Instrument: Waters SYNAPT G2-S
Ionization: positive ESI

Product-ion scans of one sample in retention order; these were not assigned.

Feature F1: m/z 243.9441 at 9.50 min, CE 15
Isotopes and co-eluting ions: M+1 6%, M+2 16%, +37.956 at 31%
mz,rel_int
104.211,741
117.070,999
155.086,806

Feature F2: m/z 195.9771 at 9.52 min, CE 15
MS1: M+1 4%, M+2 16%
mz,rel_int
169.085,999

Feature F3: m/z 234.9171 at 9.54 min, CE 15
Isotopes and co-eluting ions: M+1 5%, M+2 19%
mz,rel_int
106.005,346
111.057,490
115.877,442
122.150,384
127.881,596
128.982,855
145.894,663
146.984,538
158.843,432
159.998,432
179.172,480
182.782,394
193.082,432
193.898,586
196.896,355
207.265,346
208.931,384
214.137,355
218.745,451
222.957,355
228.976,999
231.767,471

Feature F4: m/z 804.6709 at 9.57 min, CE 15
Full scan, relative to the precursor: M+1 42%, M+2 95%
mz,rel_int
176.876,999
178.874,153
195.978,22
314.788,355
316.785,101
370.754,94
412.763,238
414.763,78
452.696,84
454.699,55
468.730,24
510.739,88
512.741,26
550.674,24
610.717,23

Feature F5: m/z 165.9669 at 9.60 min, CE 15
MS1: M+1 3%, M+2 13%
mz,rel_int
102.922,999
102.983,441
104.917,660
105.004,514
106.940,558
108.105,411
110.970,500
111.125,441
114.128,984
117.153,529
123.149,779
127.035,925
127.967,441
133.122,438
135.033,661
135.996,793
137.832,735
137.987,676
138.127,485
144.107,984
156.817,735
157.800,485

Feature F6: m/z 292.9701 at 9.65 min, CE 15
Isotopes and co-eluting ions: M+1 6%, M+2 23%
mz,rel_int
121.093,181
128.050,193
136.074,385
143.059,205
165.967,999
167.963,229
180.229,193
196.973,205
226.137,241
258.131,373
269.233,181
278.137,181

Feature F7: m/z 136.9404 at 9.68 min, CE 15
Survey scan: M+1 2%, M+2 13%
mz,rel_int
102.871,430
103.079,319
104.874,444
105.882,416
108.042,347
110.843,749
110.988,430
111.898,402
114.927,291
116.881,347
119.021,402
121.011,236
121.077,250
122.131,611
123.011,999
123.019,319
123.830,402
124.964,555
125.045,330
130.163,233
131.144,264
132.014,555

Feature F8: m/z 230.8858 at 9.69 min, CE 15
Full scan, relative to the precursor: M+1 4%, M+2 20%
mz,rel_int
102.932,685
115.055,457
120.081,428
136.942,428
141.150,428
142.892,651
160.882,999
163.059,400
191.968,514
221.013,485

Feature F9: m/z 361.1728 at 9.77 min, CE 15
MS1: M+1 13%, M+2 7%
mz,rel_int
121.918,52
134.885,26
140.995,670
141.997,49
160.878,71
165.090,23
178.871,81
200.068,999
201.068,43
201.073,42
202.065,78
202.074,35
203.070,32
239.940,41
254.079,40
268.298,53
269.275,28
269.298,38
269.304,29
271.774,24
297.152,30
319.758,25

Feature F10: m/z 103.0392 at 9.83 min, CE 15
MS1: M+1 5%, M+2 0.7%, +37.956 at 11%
mz,rel_int
101.672,864
102.588,810
103.436,999

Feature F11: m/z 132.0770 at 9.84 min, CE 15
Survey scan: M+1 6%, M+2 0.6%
mz,rel_int
107.044,354
132.075,234
132.079,999

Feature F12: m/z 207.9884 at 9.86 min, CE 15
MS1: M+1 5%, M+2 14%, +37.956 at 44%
mz,rel_int
135.066,134
136.076,82
137.069,173
149.060,195
149.085,95
151.098,65
152.106,121
153.059,95
160.074,104
163.095,65
165.115,65
166.030,61
166.071,134
167.041,82
177.112,143
178.124,333
191.153,95
192.137,999
193.139,210
193.145,283
194.153,100

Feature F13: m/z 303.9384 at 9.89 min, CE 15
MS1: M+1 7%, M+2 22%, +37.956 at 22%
mz,rel_int
106.851,73
108.131,43
110.007,49
122.062,47
122.104,41
164.794,53
178.071,47
198.098,44
206.119,47
212.237,999
213.237,163
213.244,50
214.250,44
220.268,52
242.024,51
243.913,56
243.918,128
244.252,84
244.915,91
245.914,51
267.843,82
295.792,47

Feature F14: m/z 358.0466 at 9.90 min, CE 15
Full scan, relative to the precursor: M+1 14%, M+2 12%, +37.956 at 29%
mz,rel_int
128.013,103
132.051,60
140.995,211
147.090,82
158.067,84
160.878,79
177.049,71
184.043,73
184.097,105
195.978,99
200.070,129
202.118,185
216.112,71
224.094,71
261.128,207
263.820,71
267.992,108
268.301,999
269.308,60
283.126,67
299.312,80
305.924,65

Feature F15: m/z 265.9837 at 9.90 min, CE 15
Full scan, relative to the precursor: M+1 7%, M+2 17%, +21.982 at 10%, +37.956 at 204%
mz,rel_int
107.036,621
110.071,533
119.033,533
122.073,932
127.032,866
128.111,733
145.077,999
145.090,511
148.076,799
151.047,599
151.089,666
156.079,511
162.100,555
168.031,799
171.117,688
194.070,577
201.157,599
204.004,533
205.154,753
237.081,710
240.133,555
250.992,577

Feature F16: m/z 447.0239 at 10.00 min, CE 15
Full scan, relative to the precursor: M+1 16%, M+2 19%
mz,rel_int
115.086,62
153.095,56
155.083,56
176.873,104
176.880,94
178.870,65
213.125,63
219.194,52
220.971,95
235.050,60
244.901,134
275.951,65
295.159,66
332.001,95
341.014,52
363.225,53
363.974,50
387.969,155
419.935,71
419.946,198
421.938,99
447.027,999

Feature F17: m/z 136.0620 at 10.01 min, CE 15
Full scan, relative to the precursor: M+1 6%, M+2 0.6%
mz,rel_int
119.037,999

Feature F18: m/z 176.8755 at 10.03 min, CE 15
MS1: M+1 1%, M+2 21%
mz,rel_int
102.036,422
105.069,333
106.066,555
106.133,910
107.110,333
111.095,888
114.930,777
115.085,333
120.078,438
125.067,422
132.883,555
135.055,466
138.868,932
144.144,888
153.081,821
155.822,329
160.205,577
161.037,663
164.117,370
164.893,999
164.956,333
165.138,444

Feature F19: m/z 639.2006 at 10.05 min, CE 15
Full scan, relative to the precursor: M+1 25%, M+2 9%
mz,rel_int
112.075,63
122.070,103
122.073,170
142.087,102
149.080,73
176.877,96
261.125,91
263.092,110
281.109,61
283.120,55
358.135,82
412.147,286
429.172,202
485.158,88
486.153,60
523.216,216
541.223,999
542.223,348
542.237,166
543.214,123
549.329,52
639.201,418

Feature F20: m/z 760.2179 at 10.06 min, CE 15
mz,rel_int
147.065,215
176.871,113
221.083,245
223.091,119
232.907,85
266.999,111
281.051,999
282.052,565
283.050,260
326.968,121
327.968,118
328.964,125
341.019,491
342.016,250
343.012,201
343.025,110
345.015,86
355.071,216
357.069,152
415.033,125
430.091,82
505.100,89

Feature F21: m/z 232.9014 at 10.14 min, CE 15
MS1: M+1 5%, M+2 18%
mz,rel_int
110.071,755
111.047,414
121.067,390
122.061,390
123.043,585
125.072,975
126.055,341
128.034,477
128.073,926
129.025,390
129.071,658
148.117,390
178.032,561
178.875,414
188.094,390
189.908,512
201.044,536
215.055,999
215.103,512
216.086,463

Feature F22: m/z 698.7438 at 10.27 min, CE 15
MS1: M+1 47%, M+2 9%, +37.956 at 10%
mz,rel_int
120.078,51
165.102,73
168.103,60
211.124,62
212.141,62
212.848,49
217.834,59
233.064,52
347.665,67
419.941,60
441.215,49
459.214,50
490.291,48
500.005,51
525.511,48
550.755,65
557.262,48
566.806,68
571.189,49
583.223,62
594.224,50
698.742,999

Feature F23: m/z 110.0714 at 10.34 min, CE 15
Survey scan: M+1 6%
mz,rel_int
110.069,999

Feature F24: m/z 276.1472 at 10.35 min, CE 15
mz,rel_int
109.076,39
112.040,35
122.072,162
123.046,31
128.062,40
129.070,26
141.022,26
141.108,23
144.105,61
154.083,28
157.921,26
163.087,53
171.035,136
173.050,182
173.054,78
183.036,74
186.101,27
189.121,32
201.047,999
201.253,30
219.191,32
230.140,70

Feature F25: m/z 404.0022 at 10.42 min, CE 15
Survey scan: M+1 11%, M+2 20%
mz,rel_int
112.110,55
120.080,59
122.071,69
124.085,85
132.063,59
142.034,55
155.082,61
162.058,112
166.935,91
169.067,100
177.063,98
198.108,57
213.125,85
231.041,55
240.167,55
258.074,57
298.047,57
319.167,93
343.205,82
377.124,57
386.003,78
403.997,999

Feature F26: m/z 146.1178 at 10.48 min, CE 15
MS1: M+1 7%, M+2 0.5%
mz,rel_int
105.130,207
146.117,999

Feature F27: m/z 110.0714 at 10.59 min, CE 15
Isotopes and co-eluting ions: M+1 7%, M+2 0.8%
mz,rel_int
102.007,999

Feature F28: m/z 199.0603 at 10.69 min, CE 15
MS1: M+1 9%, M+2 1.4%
mz,rel_int
100.007,347
102.092,999
109.029,486
112.036,430
122.045,208
130.043,317
131.017,347
139.970,222
156.983,402
157.098,220
159.116,222
184.973,194
186.091,264
186.106,304

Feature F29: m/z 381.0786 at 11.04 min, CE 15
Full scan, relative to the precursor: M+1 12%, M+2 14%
mz,rel_int
104.104,58
104.108,155
126.058,67
128.954,500
133.037,55
144.927,75
148.936,153
161.995,115
178.947,999
186.909,91
186.915,100
188.115,56
194.000,72
219.044,165
219.051,78
253.016,53
271.023,60
271.032,151
340.877,69
364.700,64
381.075,53
381.083,100

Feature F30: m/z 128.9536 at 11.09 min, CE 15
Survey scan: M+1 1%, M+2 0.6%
mz,rel_int
110.915,809
128.955,999

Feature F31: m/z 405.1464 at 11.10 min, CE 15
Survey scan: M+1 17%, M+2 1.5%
mz,rel_int
104.107,33
123.053,22
128.951,53
128.956,53
143.033,44
165.064,999
165.199,20
174.052,24
177.062,43
186.913,22
189.063,28
267.094,125
268.013,24
268.103,23
285.105,822
286.100,30
286.110,87
305.077,39
345.007,53
348.114,23
387.140,21
405.146,400

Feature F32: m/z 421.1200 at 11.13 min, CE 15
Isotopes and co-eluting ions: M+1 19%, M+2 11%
mz,rel_int
128.954,999
129.956,21
178.944,23
234.919,105
340.879,151
340.887,96

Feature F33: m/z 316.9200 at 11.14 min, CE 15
mz,rel_int
128.954,999

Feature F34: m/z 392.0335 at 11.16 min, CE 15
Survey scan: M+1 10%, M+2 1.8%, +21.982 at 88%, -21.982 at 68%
mz,rel_int
101.945,21
124.938,699
128.953,86
142.948,189
180.026,73
238.963,23
256.975,41
256.982,158
272.076,40
290.087,446
291.090,34
374.023,999
375.027,164
392.033,409

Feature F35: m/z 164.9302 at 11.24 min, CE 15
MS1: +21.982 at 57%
mz,rel_int
140.067,726
146.047,999

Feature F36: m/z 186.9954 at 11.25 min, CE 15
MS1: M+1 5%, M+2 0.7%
mz,rel_int
112.273,999
120.068,715

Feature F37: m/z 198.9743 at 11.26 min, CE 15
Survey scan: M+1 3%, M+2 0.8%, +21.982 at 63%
mz,rel_int
134.969,144
141.070,129
157.979,235
186.107,409
198.975,999

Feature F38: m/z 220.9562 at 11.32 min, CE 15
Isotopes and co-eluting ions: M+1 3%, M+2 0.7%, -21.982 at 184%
mz,rel_int
107.063,442
130.077,419
139.083,221
146.819,277
152.097,500
162.067,256
164.927,850
164.934,999
170.060,233
183.912,338
188.082,466
207.086,221

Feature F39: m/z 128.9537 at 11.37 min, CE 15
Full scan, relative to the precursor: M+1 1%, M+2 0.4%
mz,rel_int
101.952,599
104.875,549
106.950,649
107.867,666
109.044,516
110.926,266
113.142,300
115.024,500
115.076,350
118.897,999
119.895,333
124.879,466

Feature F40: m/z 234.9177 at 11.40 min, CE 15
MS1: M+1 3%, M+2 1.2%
mz,rel_int
123.068,44
123.078,28
124.077,34
125.045,47
125.117,37
126.058,27
128.954,999
137.019,91
147.129,32
148.936,25
149.110,25
155.056,71
164.930,236
166.095,29
170.079,49
176.146,89
180.084,27
190.099,30
192.065,24
203.074,27
208.176,45
217.093,50

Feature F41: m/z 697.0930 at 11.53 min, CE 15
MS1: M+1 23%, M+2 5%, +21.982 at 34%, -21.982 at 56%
mz,rel_int
124.937,32
142.948,98
156.015,348
164.930,533
256.978,101
256.984,64
257.962,60
278.961,115
334.051,43
350.011,33
352.061,719
353.060,33
353.068,48
368.023,242
371.994,72
390.004,999
391.007,76
435.993,57
436.005,31
454.009,270
638.050,45
697.094,711

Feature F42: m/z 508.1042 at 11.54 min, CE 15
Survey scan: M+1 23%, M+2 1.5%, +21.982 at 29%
mz,rel_int
119.036,67
136.062,999
137.064,77
164.930,60
177.031,41
184.096,28
186.913,49
200.932,110
216.987,89
249.122,29
250.094,111
288.062,29
293.099,96
296.955,59
315.082,88
348.069,63
357.066,32
362.034,36
413.061,85
429.120,44
437.150,137
459.135,67

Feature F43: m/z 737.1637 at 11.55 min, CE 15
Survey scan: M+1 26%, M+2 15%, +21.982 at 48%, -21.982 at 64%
mz,rel_int
142.949,113
164.931,171
256.980,285
352.068,108
358.929,112
368.026,130
393.016,142
429.085,209
429.161,317
485.152,372
486.147,98
494.970,97
503.156,103
541.208,613
541.221,227
542.213,166
543.215,97
559.223,178
560.224,203
639.176,283
639.188,715
737.159,999

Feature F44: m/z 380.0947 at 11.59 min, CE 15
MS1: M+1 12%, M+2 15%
mz,rel_int
110.063,64
124.938,66
128.954,156
130.067,59
148.935,73
164.931,999
174.013,87
186.912,304
189.022,134
189.027,183
190.123,58
196.958,225
217.055,75
217.061,83
260.055,58
262.965,274
280.978,354
281.979,85
298.989,131
344.961,62
372.278,68
380.098,79

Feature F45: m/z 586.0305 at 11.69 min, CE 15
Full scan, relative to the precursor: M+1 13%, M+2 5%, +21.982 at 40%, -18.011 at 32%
mz,rel_int
110.072,104
124.938,455
125.072,103
140.082,79
142.948,349
186.914,129
196.961,78
204.903,105
220.960,79
222.915,999
250.092,147
250.098,144
318.936,394
336.946,280
341.051,74
392.037,113
432.969,82
465.248,184
466.249,100
471.998,257
472.008,147
568.026,72

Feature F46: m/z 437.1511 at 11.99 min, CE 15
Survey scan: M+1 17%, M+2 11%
mz,rel_int
101.017,62
113.063,76
114.039,91
118.035,62
131.043,83
131.049,69
140.017,63
142.086,164
155.046,87
159.061,92
173.041,65
177.036,100
183.113,64
184.098,146
213.123,109
243.116,60
260.900,95
277.089,187
297.087,68
322.852,162
340.865,999
437.150,743

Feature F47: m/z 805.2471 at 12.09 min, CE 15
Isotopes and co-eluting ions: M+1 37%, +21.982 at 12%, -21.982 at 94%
mz,rel_int
192.065,38
236.052,25
263.061,46
263.067,30
271.071,20
281.075,29
289.078,37
299.084,56
321.104,33
365.096,18
400.110,59
410.118,26
418.118,34
418.125,37
428.124,64
450.143,27
529.151,88
547.166,47
557.167,32
557.177,18
658.196,38
805.247,999

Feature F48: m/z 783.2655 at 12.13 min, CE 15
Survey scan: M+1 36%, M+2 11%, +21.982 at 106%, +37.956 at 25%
mz,rel_int
120.045,999
120.079,773
122.060,339
141.104,268
148.059,299
168.067,346
213.087,361
231.042,267
235.118,373
241.080,504
355.038,339
472.155,325
646.215,463
681.996,275
693.367,258
700.106,319
777.120,251
778.896,280
779.389,386
779.892,427
780.393,404
781.661,257

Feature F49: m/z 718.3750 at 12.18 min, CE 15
mz,rel_int
110.069,127
129.102,160
136.062,246
180.089,999
181.082,137
181.090,158
199.113,117
213.087,135
241.076,121
278.024,115
296.031,139
297.079,139
471.981,117
584.917,122
623.996,235
624.325,272
624.654,173
662.356,117
682.884,119
686.117,218
698.357,145
708.791,176

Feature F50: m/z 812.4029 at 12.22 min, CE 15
mz,rel_int
110.072,160
120.082,169
129.066,118
136.075,123
200.101,81
226.118,72
240.100,165
285.132,74
341.423,70
372.164,63
387.022,63
767.389,71
777.901,60
781.241,70
802.569,61
804.192,77
805.405,67
808.606,59
808.806,106
809.193,103
809.412,130
812.404,999

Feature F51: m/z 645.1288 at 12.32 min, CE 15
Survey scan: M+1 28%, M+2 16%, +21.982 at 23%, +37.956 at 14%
mz,rel_int
119.035,79
130.051,66
131.046,113
136.062,999
144.012,51
153.067,108
155.082,62
179.051,55
185.036,65
199.071,173
231.043,376
232.044,76
263.015,57
266.992,105
288.065,104
387.046,354
389.044,59
428.035,243
441.055,121
498.072,49
516.082,70
645.124,56

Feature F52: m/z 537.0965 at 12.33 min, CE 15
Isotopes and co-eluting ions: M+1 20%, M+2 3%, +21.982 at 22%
mz,rel_int
114.037,57
119.037,39
131.048,51
136.062,999
142.087,51
147.067,36
175.053,47
177.038,54
184.096,51
185.036,37
231.041,58
231.047,63
281.050,80
282.051,34
288.068,46
293.096,67
410.024,45
428.033,93
437.153,108
485.982,43
508.000,84
530.523,33

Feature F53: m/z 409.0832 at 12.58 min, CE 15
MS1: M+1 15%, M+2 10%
mz,rel_int
100.075,44
109.076,27
113.017,51
136.061,60
139.032,112
153.063,38
153.068,75
155.080,41
159.022,36
185.038,477
186.041,23
199.071,80
200.075,20
231.043,999
232.046,76
233.044,48
246.181,21
288.191,59
289.193,20

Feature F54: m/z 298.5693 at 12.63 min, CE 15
mz,rel_int
110.096,549
122.084,450
130.050,999
131.064,450
133.079,600
139.098,583
142.031,433
159.209,466
173.073,533
176.000,682
196.143,483
207.112,616
214.109,583
215.145,549
219.107,450
239.117,932
249.204,483
253.153,682
254.253,433
256.926,516
265.014,466
269.035,416

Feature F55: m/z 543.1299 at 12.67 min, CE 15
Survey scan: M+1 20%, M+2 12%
mz,rel_int
102.089,29
110.074,29
112.051,84
115.092,29
152.191,42
154.069,34
164.121,34
266.150,39
314.116,31
320.785,65
324.158,31
349.995,70
350.006,41
360.436,34
424.227,65
428.712,49
447.982,34
468.574,35
469.303,41
483.268,30
509.073,55
543.132,999

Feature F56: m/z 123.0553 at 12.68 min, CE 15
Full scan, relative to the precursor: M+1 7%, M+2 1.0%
mz,rel_int
123.055,999

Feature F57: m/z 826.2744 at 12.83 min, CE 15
mz,rel_int
110.072,999
120.081,571
129.101,949
136.076,939
213.089,403
226.125,397
448.915,338
517.960,437
567.479,357
712.759,335
715.505,522
744.795,424
762.522,698
764.693,541
795.481,630
803.377,421
805.315,335
810.071,765
810.577,366
813.286,335
819.391,341
822.128,338

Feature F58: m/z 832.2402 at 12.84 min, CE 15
mz,rel_int
120.080,230
136.074,233
147.067,284
207.033,228
221.084,380
266.999,265
281.044,302
281.051,559
282.055,244
283.048,311
326.963,205
341.012,319
341.020,300
355.069,999
356.063,236
356.075,220
357.069,240
400.988,209
684.639,215
817.909,254
823.153,211
828.989,218

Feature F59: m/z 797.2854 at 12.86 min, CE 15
mz,rel_int
110.903,558
115.155,696
120.081,991
125.072,639
129.104,496
136.077,988
165.939,489
170.882,580
183.153,491
193.095,483
202.819,497
207.111,511
207.169,513
224.881,511
226.116,801
377.053,535
752.927,511
760.800,764
779.089,999
789.532,552
790.278,988
790.529,516

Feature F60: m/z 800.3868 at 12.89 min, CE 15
mz,rel_int
120.081,459
129.102,495
136.077,999
167.119,331
274.840,356
383.468,456
555.201,352
643.981,414
703.652,352
707.364,414
713.732,328
714.007,542
723.190,504
727.889,352
738.243,407
746.168,331
751.622,463
761.955,359
765.588,352
771.168,407
775.387,335
778.371,348

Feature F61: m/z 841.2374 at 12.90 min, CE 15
mz,rel_int
110.071,940
167.079,567
185.094,845
252.138,496
613.992,593
630.659,516
663.665,567
668.894,541
717.845,580
773.765,483
788.075,470
789.639,845
796.993,619
802.369,632
808.877,748
811.813,483
819.804,529
822.383,541
824.386,638
824.741,567
830.599,999
832.723,522

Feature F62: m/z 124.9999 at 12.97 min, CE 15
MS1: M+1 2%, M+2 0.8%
mz,rel_int
100.518,468
124.999,999

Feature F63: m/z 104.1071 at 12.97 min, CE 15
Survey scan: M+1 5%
mz,rel_int
104.108,999
